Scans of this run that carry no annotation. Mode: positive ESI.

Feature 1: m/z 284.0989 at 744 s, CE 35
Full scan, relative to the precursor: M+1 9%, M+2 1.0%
{(152.0930,999)}

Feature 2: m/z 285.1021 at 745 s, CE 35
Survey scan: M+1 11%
{(153.0672,999) / (152.0832,790)}

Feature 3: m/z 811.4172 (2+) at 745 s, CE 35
{(736.7682,999) / (680.5097,436) / (737.5008,264) / (788.3666,181) / (1165.5046,170) / (722.8221,142) / (679.8995,117) / (793.5880,112) / (1222.5363,95) / (666.2155,93) / (789.0093,80) / (728.2383,70) / (1164.4982,65) / (1066.4180,65) / (1166.5975,55) / (1065.4673,49) / (802.0618,40) / (995.4763,37) / (794.6093,31) / (666.9210,30) / (723.5215,28) / (1067.4180,27) / (994.5357,25) / (1221.4159,24) / (1223.6921,23) / (611.6920,20)}

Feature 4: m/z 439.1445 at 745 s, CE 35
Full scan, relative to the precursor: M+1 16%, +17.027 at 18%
{(277.2237,999) / (420.9018,589) / (324.9806,463) / (422.1878,359) / (340.7451,233) / (429.9405,221) / (373.1358,208) / (391.8677,171) / (418.7915,145) / (396.3731,142) / (288.8661,133) / (374.7329,123) / (311.0797,121) / (349.0798,86) / (430.7681,86) / (397.2033,76) / (257.0847,73) / (424.2643,70) / (363.0384,54) / (299.1620,53) / (379.2170,53) / (392.8171,52) / (365.3020,52) / (273.0564,48) / (368.2181,48) / (403.1253,47) / (394.1834,44) / (305.1742,42)}

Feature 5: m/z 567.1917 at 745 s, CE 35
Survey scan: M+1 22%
{(284.0588,999)}

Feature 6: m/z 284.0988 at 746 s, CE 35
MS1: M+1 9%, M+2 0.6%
{(152.0416,999)}

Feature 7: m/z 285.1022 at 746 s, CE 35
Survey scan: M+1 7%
{(153.0694,999) / (152.0574,866)}

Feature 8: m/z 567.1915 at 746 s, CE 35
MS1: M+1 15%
{(284.0368,999)}

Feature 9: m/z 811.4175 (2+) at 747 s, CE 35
{(737.1345,999) / (680.3885,594) / (1165.5706,175) / (788.3492,160) / (722.9794,144) / (736.3125,124) / (666.3993,108) / (1222.5283,90) / (1164.5334,86) / (793.7405,81) / (1066.4852,67) / (789.0453,63) / (1166.5452,52) / (728.4741,44) / (995.5294,43) / (681.4138,37) / (1223.5682,34) / (1065.4542,34) / (802.0602,33) / (667.0740,29) / (665.7973,27) / (1067.4854,25) / (1221.4819,23) / (456.3086,23) / (439.2238,23) / (308.2766,21)}

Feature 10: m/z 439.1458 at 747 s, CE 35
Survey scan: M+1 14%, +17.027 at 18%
{(430.0883,999) / (421.4002,728) / (276.9023,516) / (373.0706,466) / (420.7862,465) / (406.9660,407) / (324.9623,290) / (427.8260,270) / (379.1551,253) / (273.1350,240) / (353.1747,220) / (422.3099,198) / (404.3089,192) / (307.3029,192) / (374.8585,189) / (339.2621,132) / (331.0826,120) / (395.2484,119) / (305.2209,98) / (169.1770,95) / (394.1537,83) / (315.7527,82) / (306.3676,82) / (293.2024,73) / (130.1139,72) / (308.2316,70) / (333.2006,70) / (338.2356,69)}

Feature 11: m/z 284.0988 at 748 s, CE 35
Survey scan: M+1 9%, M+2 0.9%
{(152.0824,999)}

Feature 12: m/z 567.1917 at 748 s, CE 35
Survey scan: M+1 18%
{(283.9897,999)}

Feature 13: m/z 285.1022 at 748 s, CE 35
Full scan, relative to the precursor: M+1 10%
{(153.0828,999) / (152.0822,772)}

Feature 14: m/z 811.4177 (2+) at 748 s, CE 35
{(736.9004,999) / (680.3696,478) / (788.5271,175) / (1165.4921,160) / (666.5228,121) / (722.9276,105) / (1164.4796,79) / (793.5934,77) / (1066.3630,63) / (1222.5676,57) / (1065.3522,44) / (802.0438,43) / (1166.4883,43) / (727.8158,36) / (738.0219,32) / (681.4693,29) / (728.5192,27) / (995.5014,26) / (665.7829,25) / (1067.4625,24) / (794.3853,23) / (1221.5203,22)}

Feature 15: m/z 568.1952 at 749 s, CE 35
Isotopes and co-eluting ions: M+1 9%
{(284.1404,999) / (285.1271,918) / (550.3182,148) / (503.4295,49) / (488.0527,46) / (510.7583,44) / (369.2802,40) / (547.3212,35) / (246.0699,33) / (541.5135,31) / (524.1152,29) / (452.0005,27) / (463.4160,22) / (540.8632,22) / (302.2017,21) / (481.3892,21)}

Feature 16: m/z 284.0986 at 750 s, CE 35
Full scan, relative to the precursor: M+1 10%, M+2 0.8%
{(152.0905,999)}

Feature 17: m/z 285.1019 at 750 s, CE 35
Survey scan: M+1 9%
{(153.0467,999) / (152.0746,796)}

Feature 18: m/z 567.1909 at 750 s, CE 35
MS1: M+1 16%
{(284.1192,999)}

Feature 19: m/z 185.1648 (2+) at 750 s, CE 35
{(176.4901,999) / (167.6894,147) / (203.1963,103) / (149.2578,51) / (121.1616,47)}

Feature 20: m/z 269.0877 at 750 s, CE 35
{(137.0764,999) / (251.1551,25)}

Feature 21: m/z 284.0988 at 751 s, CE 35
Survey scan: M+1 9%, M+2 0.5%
{(152.1057,999)}

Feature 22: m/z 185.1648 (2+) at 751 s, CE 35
{(176.4799,999) / (167.7169,135) / (203.2511,94) / (121.1785,46) / (149.1518,43)}

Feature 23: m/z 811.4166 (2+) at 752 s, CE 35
{(736.7636,999) / (680.2552,490) / (737.3784,240) / (788.5515,193) / (723.0214,157) / (1165.5087,138) / (680.9781,127) / (666.2343,118) / (1164.5107,86) / (793.5390,81) / (1066.5127,74) / (1166.5159,60) / (1065.4587,56) / (737.9838,55) / (728.0348,55) / (1222.6018,48) / (1221.5476,38) / (794.3138,27) / (308.2288,26) / (667.0076,26) / (801.8238,26)}

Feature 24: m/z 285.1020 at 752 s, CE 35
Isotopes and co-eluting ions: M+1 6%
{(153.0590,999) / (152.0945,824)}

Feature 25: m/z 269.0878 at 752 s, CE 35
{(137.0719,999) / (251.1160,76)}

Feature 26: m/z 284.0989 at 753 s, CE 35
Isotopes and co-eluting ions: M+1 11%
{(152.0644,999)}

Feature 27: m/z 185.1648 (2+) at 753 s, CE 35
{(176.4808,999) / (167.6973,165) / (203.2361,96) / (149.1711,48) / (121.1577,47)}

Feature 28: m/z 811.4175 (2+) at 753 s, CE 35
{(736.9556,999) / (680.4843,415) / (1165.4222,145) / (722.9041,125) / (788.3142,113) / (666.5714,107) / (793.6631,82) / (1222.5647,76) / (679.7572,74) / (737.9041,70) / (1164.4324,56) / (665.9505,54) / (1066.4485,49) / (789.0845,47) / (1166.5815,42) / (802.0572,41) / (728.1954,39) / (681.4293,38) / (994.4647,25) / (1065.5791,24) / (995.5079,24) / (1067.4862,24) / (1221.5769,21)}

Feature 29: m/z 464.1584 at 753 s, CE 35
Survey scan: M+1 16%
{(181.1271,999) / (137.1438,239) / (301.8073,200) / (151.1994,150) / (284.1107,40)}

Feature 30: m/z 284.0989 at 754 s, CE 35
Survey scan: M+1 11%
{(152.0112,999)}

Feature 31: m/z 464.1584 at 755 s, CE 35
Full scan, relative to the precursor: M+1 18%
{(181.1200,999) / (137.0919,214) / (301.8607,195) / (151.0857,144) / (284.1740,38)}

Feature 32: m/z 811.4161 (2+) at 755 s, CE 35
{(736.8197,999) / (680.6198,408) / (737.5381,250) / (788.5207,191) / (1165.5247,176) / (679.9938,151) / (666.2471,110) / (722.7792,97) / (1066.4736,86) / (1164.5775,75) / (1222.5137,75) / (728.0606,68) / (723.4873,46) / (793.8638,44) / (995.4044,40) / (667.0012,39) / (1166.4978,37) / (793.2424,32) / (1065.4342,31) / (802.3474,28) / (1221.4888,26) / (308.1958,26) / (994.4068,26) / (1223.4949,24)}

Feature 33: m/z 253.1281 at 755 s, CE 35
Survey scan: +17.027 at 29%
{(162.9874,999) / (145.0609,367) / (235.0447,357) / (217.1199,319) / (208.0850,256) / (207.1997,206) / (199.2175,201) / (169.0513,171) / (90.9607,156) / (127.0792,127) / (243.8976,116) / (151.1267,90) / (225.2557,81) / (109.0812,80) / (210.9700,78) / (197.0623,60) / (85.0586,47) / (230.8966,47) / (156.9680,45) / (175.1690,41) / (238.1344,39) / (152.0300,37) / (133.1254,36) / (97.1103,32) / (226.2763,32) / (188.9016,31) / (232.8424,29) / (205.1685,29)}

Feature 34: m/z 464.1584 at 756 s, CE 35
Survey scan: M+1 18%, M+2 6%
{(181.1748,999) / (137.1767,220) / (301.8213,192) / (151.1351,137) / (284.1603,33)}

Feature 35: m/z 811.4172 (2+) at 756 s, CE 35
{(736.9155,999) / (680.5283,362) / (722.9746,139) / (679.8889,134) / (1165.5112,132) / (788.3039,125) / (666.6465,94) / (793.5651,85) / (1164.4895,72) / (1222.4971,58) / (1066.5118,44) / (788.9282,44) / (1166.5012,43) / (665.9128,39) / (681.3741,34) / (727.7560,34) / (737.9258,33) / (995.4056,32) / (1065.5320,27) / (794.5307,25) / (308.3411,24) / (671.4897,23) / (728.4122,23) / (1223.5693,22) / (1067.4265,22) / (801.8128,21) / (802.6935,20)}

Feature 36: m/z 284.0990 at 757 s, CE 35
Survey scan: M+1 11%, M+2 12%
{(152.1000,999)}

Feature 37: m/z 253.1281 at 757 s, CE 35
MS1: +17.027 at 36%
{(162.9746,999) / (235.1696,510) / (208.2395,316) / (145.0656,308) / (85.1088,206) / (246.8480,144) / (199.1213,126) / (136.1629,120) / (197.1518,117) / (169.0945,114) / (225.2791,107) / (91.0476,102) / (127.0127,93) / (244.0378,89) / (121.1328,47) / (157.0889,39) / (241.7343,36) / (182.1290,36) / (73.0200,36) / (200.0482,35) / (177.1534,34) / (236.8684,34) / (223.2059,34) / (151.1447,32) / (181.0844,31) / (238.1079,23) / (236.1324,22)}

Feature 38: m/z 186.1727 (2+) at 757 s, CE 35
{(177.3900,999) / (168.7354,221)}

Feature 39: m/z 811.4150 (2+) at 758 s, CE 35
{(736.7431,999) / (680.2122,450) / (737.4876,300) / (788.5220,203) / (1165.4766,163) / (681.0091,156) / (666.4586,125) / (793.6713,96) / (722.7949,95) / (1222.5874,77) / (1164.5610,76) / (728.1207,71) / (1066.4451,61) / (1166.4946,56) / (723.4650,46) / (801.9984,43) / (1065.3931,35) / (994.4173,29) / (794.4767,28) / (1223.6472,27) / (995.4455,25) / (1221.4749,24) / (1067.5112,23) / (308.2534,22) / (665.7110,22)}

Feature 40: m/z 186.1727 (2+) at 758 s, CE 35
{(177.3607,999) / (168.6873,212)}

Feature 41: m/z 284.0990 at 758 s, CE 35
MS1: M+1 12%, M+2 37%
{(152.0991,999) / (266.9246,29)}

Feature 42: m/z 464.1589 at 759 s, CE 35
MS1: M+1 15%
{(181.0880,999) / (137.1530,265) / (302.0417,207) / (151.0645,155) / (284.0688,50) / (301.3683,34) / (252.1879,23) / (343.0345,21)}

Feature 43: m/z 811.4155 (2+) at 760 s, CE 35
{(736.7635,999) / (680.5008,440) / (737.4814,361) / (788.5237,218) / (1165.4694,183) / (666.4700,145) / (722.8954,137) / (679.8870,133) / (793.6295,97) / (1164.4504,91) / (1066.5039,86) / (1222.6169,79) / (1166.4651,65) / (995.4184,52) / (727.6742,51) / (1065.4832,44) / (681.4149,41) / (802.2416,36) / (994.3417,35) / (794.3975,30) / (1221.4987,29) / (723.5994,29) / (789.4212,28) / (456.2886,26) / (657.5314,23) / (665.6339,21)}

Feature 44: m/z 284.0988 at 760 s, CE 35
{(152.0787,999) / (266.9748,61) / (266.1302,33) / (105.1019,20)}

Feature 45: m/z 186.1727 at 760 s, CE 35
{(151.0965,999) / (129.1102,767) / (150.1485,620) / (144.1250,523) / (158.1830,511) / (130.1596,434) / (140.1834,290) / (126.0623,255) / (98.0111,164) / (179.0336,134) / (113.0477,105) / (131.1386,87) / (153.0585,84) / (105.0921,81) / (109.1284,61) / (180.0359,44) / (56.9063,38) / (142.8203,30) / (99.0612,27) / (175.1996,24) / (123.1128,24)}

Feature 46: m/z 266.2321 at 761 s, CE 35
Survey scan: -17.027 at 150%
{(237.9906,999) / (202.1063,455) / (248.0915,245) / (259.8309,186) / (257.8255,160) / (257.0954,145) / (250.9222,123) / (195.1752,98) / (166.0582,90) / (174.1783,87) / (229.9222,85) / (249.1220,73) / (254.0088,63) / (219.9878,62) / (212.8757,60) / (191.7700,39) / (239.2897,36) / (219.0712,34) / (203.0529,33) / (167.1105,30) / (224.9421,29) / (227.8514,25) / (138.1059,23) / (175.1419,23) / (177.0408,22) / (197.1166,20)}

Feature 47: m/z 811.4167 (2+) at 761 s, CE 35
{(736.8005,999) / (680.2414,493) / (737.4752,319) / (788.5531,209) / (1165.5354,194) / (722.9343,172) / (681.0031,139) / (666.1718,119) / (1066.5116,88) / (1164.5078,68) / (793.4432,62) / (794.2444,59) / (1222.5535,57) / (1221.6021,48) / (1166.4973,43) / (802.2145,41) / (728.6378,41) / (666.9868,39) / (727.8517,37) / (1065.4159,34) / (1223.6981,34) / (995.4170,34) / (994.4120,22) / (1359.5619,21)}

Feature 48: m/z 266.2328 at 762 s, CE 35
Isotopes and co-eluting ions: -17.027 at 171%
{(237.9666,999) / (202.0655,516) / (247.8949,285) / (166.0849,209) / (258.0116,190) / (248.8280,146) / (220.2720,124) / (225.0993,91) / (174.0400,89) / (195.0460,84) / (238.9725,82) / (254.1913,69) / (177.0164,50) / (206.1188,43) / (211.7521,43) / (250.9636,42) / (254.9130,41) / (100.1041,38) / (138.1390,38) / (203.0951,34) / (217.0404,30) / (216.0782,29) / (250.1827,29) / (242.9274,29) / (168.1128,29) / (230.0773,23)}

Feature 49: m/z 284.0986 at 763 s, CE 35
{(152.0679,999) / (267.1349,51) / (169.1294,37) / (105.1257,36)}

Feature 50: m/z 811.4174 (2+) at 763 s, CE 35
{(736.7518,999) / (680.5179,464) / (737.5003,324) / (788.3552,175) / (1165.5518,159) / (679.8767,148) / (666.4393,133) / (723.0593,115) / (789.0070,102) / (1164.6597,99) / (793.4753,95) / (1222.5654,79) / (1166.5188,73) / (728.4207,68) / (1066.3989,63) / (1065.4458,46) / (1221.6976,42) / (681.4597,35) / (727.6888,34) / (794.3475,29) / (994.4681,27) / (802.2282,27) / (308.3485,26) / (1223.6372,25) / (665.7218,24) / (456.0543,22)}

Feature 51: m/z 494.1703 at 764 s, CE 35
{(211.1603,999) / (331.7751,216) / (181.1670,99) / (167.1681,86) / (149.1179,23) / (283.9621,22)}

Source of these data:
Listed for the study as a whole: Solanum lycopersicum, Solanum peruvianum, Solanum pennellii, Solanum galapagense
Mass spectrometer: LTQ-FT (Thermo Fisher Scientific)
Sample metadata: cultivar: LA1408; organism: Solanum galapagense; tissue: fruit
Project: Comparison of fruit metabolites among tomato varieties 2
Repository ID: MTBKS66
